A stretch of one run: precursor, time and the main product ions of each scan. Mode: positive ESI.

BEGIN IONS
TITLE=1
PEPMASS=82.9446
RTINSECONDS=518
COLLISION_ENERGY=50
42.0338 100
82.9450 5
78.9572 3
END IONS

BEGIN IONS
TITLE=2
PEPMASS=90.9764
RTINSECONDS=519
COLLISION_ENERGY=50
90.9769 100
42.0141 69
48.2105 64
41.6875 61
47.1722 60
41.2870 59
END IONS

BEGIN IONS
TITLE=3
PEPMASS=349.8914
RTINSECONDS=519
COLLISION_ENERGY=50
234.9624 100
121.6354 87
81.9081 83
123.1823 80
96.2446 78
181.2833 72
109.3684 71
END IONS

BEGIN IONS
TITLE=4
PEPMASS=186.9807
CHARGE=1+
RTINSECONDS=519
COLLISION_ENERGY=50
118.9676 100
119.9756 95
115.7566 48
182.4700 46
123.6395 46
105.3545 45
176.6880 44
46.5709 44
59.6162 43
167.8306 40
END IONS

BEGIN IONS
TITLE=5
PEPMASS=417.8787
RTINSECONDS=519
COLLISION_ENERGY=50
143.0505 100
237.8085 82
245.1118 74
END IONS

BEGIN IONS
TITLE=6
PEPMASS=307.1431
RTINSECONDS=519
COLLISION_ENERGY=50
261.1384 100
90.9768 92
187.0540 65
145.0076 56
94.8849 53
175.0289 51
275.2591 47
END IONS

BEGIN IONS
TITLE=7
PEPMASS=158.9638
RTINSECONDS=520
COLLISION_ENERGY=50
90.9768 100
72.0809 64
131.1185 28
44.0496 26
43.9014 25
END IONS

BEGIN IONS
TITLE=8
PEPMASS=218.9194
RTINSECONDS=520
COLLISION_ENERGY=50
82.9449 100
123.1900 24
94.7356 22
53.1505 21
127.9412 19
82.3457 19
END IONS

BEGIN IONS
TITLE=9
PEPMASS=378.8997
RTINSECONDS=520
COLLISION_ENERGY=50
184.8905 100
281.3662 93
103.0666 87
360.9150 81
112.6217 80
234.4499 74
END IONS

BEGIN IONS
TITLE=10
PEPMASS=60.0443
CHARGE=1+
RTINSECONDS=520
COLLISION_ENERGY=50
60.0444 100
43.0178 36
42.0337 2
56.2453 1
42.8197 1
54.4110 1
END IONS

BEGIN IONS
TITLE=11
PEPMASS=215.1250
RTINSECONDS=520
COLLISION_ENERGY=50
110.0971 100
92.9078 91
94.7510 89
81.2449 89
102.7290 86
END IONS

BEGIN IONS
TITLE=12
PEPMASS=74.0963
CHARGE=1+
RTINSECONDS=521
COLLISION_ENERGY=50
74.0964 100
46.0651 11
END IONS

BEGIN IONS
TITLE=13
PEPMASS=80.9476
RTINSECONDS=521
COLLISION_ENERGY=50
80.9479 100
51.9315 73
73.9582 68
75.0416 64
51.0596 63
40.0682 58
62.0632 58
54.0343 55
74.0782 54
77.9739 54
63.8837 54
46.0134 53
61.0891 51
END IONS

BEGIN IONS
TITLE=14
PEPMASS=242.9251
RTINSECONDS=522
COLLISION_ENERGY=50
121.9711 100
66.2284 92
152.9654 91
102.9623 90
67.4245 89
END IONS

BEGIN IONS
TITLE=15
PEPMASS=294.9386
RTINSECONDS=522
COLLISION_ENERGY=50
90.9764 100
81.1881 75
130.9802 70
END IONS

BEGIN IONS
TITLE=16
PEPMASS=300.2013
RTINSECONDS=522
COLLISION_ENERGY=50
89.0599 100
94.4485 87
80.2140 76
83.4821 75
END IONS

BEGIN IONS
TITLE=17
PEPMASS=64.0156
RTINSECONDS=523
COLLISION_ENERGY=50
64.0160 100
57.6039 85
48.8922 74
62.1341 72
59.1318 66
54.8452 64
END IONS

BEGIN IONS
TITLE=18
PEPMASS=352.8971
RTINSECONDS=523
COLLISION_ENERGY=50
80.9479 100
61.5600 77
155.1104 77
94.8466 77
217.6793 71
END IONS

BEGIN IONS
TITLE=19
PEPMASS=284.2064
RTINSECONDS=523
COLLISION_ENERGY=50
52.1496 100
106.8038 88
166.8134 87
80.5910 87
133.1056 76
72.3943 75
71.0327 73
END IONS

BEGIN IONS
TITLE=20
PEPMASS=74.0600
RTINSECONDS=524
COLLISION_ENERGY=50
46.0651 100
74.0601 5
END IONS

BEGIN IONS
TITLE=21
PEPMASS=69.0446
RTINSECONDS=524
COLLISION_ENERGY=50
69.0447 100
53.4362 12
END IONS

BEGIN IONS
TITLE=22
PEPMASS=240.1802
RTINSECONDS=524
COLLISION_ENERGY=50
53.0794 100
86.0978 96
238.1601 91
127.9151 91
86.9679 90
191.7745 89
235.1155 87
52.9119 87
51.9775 85
187.7961 85
149.8677 84
217.0258 82
93.9045 81
152.0268 81
53.0761 81
185.0381 81
163.8353 80
134.1533 77
END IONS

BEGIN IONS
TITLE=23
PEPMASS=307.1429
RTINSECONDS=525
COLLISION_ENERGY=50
261.1392 100
187.0539 64
185.0379 61
90.9767 42
END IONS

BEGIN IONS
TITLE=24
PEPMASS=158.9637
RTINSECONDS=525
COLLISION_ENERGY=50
90.9766 100
72.0809 89
44.0496 52
109.0314 44
END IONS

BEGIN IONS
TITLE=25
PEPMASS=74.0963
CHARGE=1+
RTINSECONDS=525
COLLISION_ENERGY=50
74.0964 100
46.0651 11
END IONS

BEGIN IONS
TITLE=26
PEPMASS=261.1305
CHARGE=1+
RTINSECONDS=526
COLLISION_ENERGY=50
261.1313 100
86.0964 64
84.0441 43
206.0587 30
54.0353 28
END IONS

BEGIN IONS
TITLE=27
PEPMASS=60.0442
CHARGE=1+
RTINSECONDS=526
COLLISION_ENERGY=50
60.0443 100
43.0178 34
42.0338 2
48.4751 1
47.4269 1
40.4709 1
END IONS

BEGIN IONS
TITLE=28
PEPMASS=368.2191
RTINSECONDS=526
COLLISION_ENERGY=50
83.1550 100
106.3671 98
196.3702 95
55.2057 93
186.4477 92
130.9806 91
END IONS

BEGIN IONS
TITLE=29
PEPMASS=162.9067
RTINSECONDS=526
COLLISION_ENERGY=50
77.5018 100
60.1638 98
51.1729 93
84.3641 92
43.3334 86
62.6033 84
END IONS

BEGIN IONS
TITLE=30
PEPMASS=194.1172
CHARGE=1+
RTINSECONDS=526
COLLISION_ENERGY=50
135.0441 100
194.1176 61
58.0652 36
107.0492 28
84.8662 7
END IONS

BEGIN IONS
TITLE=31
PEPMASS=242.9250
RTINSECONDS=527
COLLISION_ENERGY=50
79.2350 100
80.4607 98
74.2877 95
END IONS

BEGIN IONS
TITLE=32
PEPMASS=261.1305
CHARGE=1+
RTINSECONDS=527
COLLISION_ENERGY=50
261.1308 100
86.0963 62
231.8564 47
204.8606 47
114.0438 46
56.9198 44
164.8753 43
118.0185 39
END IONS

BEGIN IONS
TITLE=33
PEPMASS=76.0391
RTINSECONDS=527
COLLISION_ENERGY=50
48.0012 100
41.0727 93
50.5815 80
END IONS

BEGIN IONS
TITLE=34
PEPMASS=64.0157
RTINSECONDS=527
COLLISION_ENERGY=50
44.8224 100
64.0159 97
57.9844 96
44.6544 92
46.6565 92
48.9686 87
45.3071 86
59.9417 85
62.0910 85
47.6927 84
49.3833 84
53.9622 83
57.8175 83
50.4564 83
41.6676 82
47.5721 80
62.2207 80
41.0604 79
END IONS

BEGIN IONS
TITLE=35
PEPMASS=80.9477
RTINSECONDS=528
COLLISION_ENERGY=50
65.0621 100
44.9944 93
73.0327 89
63.9098 86
END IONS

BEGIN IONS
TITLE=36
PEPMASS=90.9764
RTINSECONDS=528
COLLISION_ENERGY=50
72.2973 100
40.6559 88
50.4225 82
46.0956 81
END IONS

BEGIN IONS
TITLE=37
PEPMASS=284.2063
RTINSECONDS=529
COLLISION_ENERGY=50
83.5670 100
50.3774 93
88.5266 92
END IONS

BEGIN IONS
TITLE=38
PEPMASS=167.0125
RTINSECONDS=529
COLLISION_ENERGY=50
84.9598 100
98.6102 32
91.8060 28
END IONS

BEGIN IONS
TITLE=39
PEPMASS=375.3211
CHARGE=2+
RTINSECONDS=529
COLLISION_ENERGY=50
603.8657 100
196.5315 98
312.2058 95
510.1431 91
235.1576 91
116.2861 90
88.1332 90
94.5191 86
160.7480 84
79.1915 76
END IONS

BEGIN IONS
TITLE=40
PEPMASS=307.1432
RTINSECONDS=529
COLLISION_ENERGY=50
90.9769 100
70.8412 100
125.3029 100
113.7822 86
246.3092 83
143.9388 82
70.2906 80
58.8427 79
END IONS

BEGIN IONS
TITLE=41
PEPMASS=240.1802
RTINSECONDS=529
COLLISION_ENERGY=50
130.2200 100
67.0290 95
117.6986 93
129.8559 91
63.8425 88
125.3246 85
END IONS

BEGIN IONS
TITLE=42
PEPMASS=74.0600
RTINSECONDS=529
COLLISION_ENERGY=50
46.0651 100
74.0600 5
END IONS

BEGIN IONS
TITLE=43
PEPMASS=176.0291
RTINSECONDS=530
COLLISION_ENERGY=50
53.8282 100
44.6278 99
60.0810 94
62.4372 91
59.6390 84
END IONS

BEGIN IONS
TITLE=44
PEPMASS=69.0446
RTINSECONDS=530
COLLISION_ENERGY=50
69.0447 100
END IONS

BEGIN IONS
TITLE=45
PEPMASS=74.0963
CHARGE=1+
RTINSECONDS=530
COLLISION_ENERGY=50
74.0964 100
46.0650 12
END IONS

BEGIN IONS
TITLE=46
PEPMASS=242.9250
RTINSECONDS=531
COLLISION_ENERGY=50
106.7845 100
196.6159 99
208.1584 91
136.0187 82
END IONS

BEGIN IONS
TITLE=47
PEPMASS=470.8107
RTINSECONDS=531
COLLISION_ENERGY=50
90.0518 100
205.5489 95
340.2831 89
144.6653 84
131.5762 84
99.4513 83
54.6861 83
71.1680 80
75.5220 79
END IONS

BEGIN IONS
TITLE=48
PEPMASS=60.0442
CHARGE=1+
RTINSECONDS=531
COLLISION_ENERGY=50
60.0443 100
43.0178 35
42.0338 2
END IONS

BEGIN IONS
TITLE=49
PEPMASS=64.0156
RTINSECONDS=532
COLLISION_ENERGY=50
64.0158 100
41.6856 100
53.6816 88
47.6274 85
45.9422 85
42.7264 85
58.2682 80
56.9929 78
44.8710 78
42.0646 76
58.2714 75
48.4266 75
61.1095 74
41.5153 74
51.9381 73
45.5805 73
44.7948 71
54.2371 71
END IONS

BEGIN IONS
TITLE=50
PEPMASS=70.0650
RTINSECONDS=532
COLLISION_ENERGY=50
70.0650 100
END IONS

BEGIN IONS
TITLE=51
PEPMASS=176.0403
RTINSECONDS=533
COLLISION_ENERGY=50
134.0185 100
86.9929 46
42.8138 25
146.6168 23
46.8686 21
66.2701 20
55.5570 20
77.8319 20
50.6073 19
END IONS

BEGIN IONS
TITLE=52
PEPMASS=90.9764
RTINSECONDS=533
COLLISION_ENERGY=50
63.1549 100
60.9517 95
83.8466 87
48.6803 84
61.9379 83
END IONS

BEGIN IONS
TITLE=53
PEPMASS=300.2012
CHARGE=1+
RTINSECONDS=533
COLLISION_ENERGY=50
119.2849 100
149.4985 88
175.3033 85
END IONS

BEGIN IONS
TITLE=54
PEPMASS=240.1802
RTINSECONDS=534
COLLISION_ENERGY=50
114.0666 100
66.5719 83
103.3199 76
120.0909 74
109.2735 71
95.0798 67
113.2612 66
END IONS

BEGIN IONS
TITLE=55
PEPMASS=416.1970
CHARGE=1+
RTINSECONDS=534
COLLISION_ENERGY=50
136.0489 100
184.0540 74
55.8941 68
266.8231 64
END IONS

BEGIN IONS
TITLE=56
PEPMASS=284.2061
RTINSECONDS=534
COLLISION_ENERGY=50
198.0624 100
197.5503 98
60.5645 98
61.8134 96
222.5001 94
101.1880 93
64.1850 92
62.7044 90
67.8835 86
END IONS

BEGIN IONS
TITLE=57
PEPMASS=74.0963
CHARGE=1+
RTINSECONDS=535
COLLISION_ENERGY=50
74.0964 100
46.0651 11
END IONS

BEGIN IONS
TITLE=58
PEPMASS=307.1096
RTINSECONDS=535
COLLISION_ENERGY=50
176.0403 100
134.0189 51
301.3568 16
127.0792 13
167.0584 13
END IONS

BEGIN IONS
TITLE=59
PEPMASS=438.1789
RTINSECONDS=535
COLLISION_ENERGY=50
176.0408 100
89.0595 41
134.0190 40
92.9057 32
417.2737 29
94.0346 28
238.0805 28
152.1255 27
END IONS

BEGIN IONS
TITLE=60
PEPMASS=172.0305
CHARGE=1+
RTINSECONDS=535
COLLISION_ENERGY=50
40.9612 100
126.1017 52
109.1010 40
40.9753 34
END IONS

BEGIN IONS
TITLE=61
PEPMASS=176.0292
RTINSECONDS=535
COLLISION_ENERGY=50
134.0190 100
86.9931 27
117.0555 17
115.9141 12
END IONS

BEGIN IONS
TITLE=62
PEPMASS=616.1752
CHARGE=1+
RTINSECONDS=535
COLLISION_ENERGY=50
616.1780 100
557.1619 86
498.1504 74
497.1418 67
67.9579 27
244.1277 26
END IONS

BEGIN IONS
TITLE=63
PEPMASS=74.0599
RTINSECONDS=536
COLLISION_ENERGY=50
46.0651 100
74.0601 6
END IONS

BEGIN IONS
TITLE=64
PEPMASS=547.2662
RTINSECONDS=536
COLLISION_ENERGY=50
454.5018 100
63.2521 91
253.0704 91
58.1590 90
129.7869 88
136.0477 87
63.2032 81
END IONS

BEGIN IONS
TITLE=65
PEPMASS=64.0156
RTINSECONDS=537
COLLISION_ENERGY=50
44.4015 100
40.2832 97
42.6687 95
END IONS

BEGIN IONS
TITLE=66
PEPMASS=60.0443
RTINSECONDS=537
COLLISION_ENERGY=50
60.0443 100
43.0178 37
42.0337 2
47.4465 1
53.4862 1
56.4723 1
END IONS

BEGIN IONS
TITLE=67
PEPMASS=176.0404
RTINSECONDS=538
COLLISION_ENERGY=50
134.0187 100
86.9930 26
176.0409 25
158.0301 15
END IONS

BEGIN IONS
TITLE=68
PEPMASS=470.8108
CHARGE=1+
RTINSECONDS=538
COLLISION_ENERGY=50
94.9978 100
101.0988 81
87.1072 79
248.8568 78
END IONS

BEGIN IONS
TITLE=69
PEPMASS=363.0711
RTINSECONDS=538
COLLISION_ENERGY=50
132.0766 100
223.9889 53
64.9445 48
90.0547 47
356.1564 43
END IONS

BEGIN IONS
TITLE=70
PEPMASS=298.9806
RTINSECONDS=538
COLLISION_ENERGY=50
247.4362 100
53.1852 83
51.6276 82
96.1119 79
60.3175 72
END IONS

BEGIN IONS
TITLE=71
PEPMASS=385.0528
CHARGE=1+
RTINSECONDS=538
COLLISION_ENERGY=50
136.0482 100
305.4236 69
176.3125 56
END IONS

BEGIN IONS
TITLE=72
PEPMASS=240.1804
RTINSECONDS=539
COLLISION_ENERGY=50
86.9605 100
83.9272 99
130.0651 94
231.0882 88
89.0595 87
65.0118 85
193.7962 81
69.0338 80
59.8996 78
161.8651 77
95.0490 75
64.9100 75
164.9330 73
61.9589 72
157.9883 66
END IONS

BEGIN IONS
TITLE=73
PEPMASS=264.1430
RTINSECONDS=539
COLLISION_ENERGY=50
132.0765 100
133.0801 40
90.0549 33
243.9779 19
110.9068 17
END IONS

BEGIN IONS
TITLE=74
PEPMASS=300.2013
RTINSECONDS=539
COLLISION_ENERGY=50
94.1478 100
89.7934 82
193.6045 81
188.2016 77
120.8495 77
237.0082 74
138.3821 69
126.5323 68
END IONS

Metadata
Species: Homo sapiens (uninfected)
Mass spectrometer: Thermo Orbitrap Exploris 240
Run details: health: uninfected; time: 8 h; treatment: vehicle (DMSO); material: red blood cells; chromatography: HILIC; Atlantis Premier BEH Z-HILIC (100 x 2.1mm, 1.7um)
Data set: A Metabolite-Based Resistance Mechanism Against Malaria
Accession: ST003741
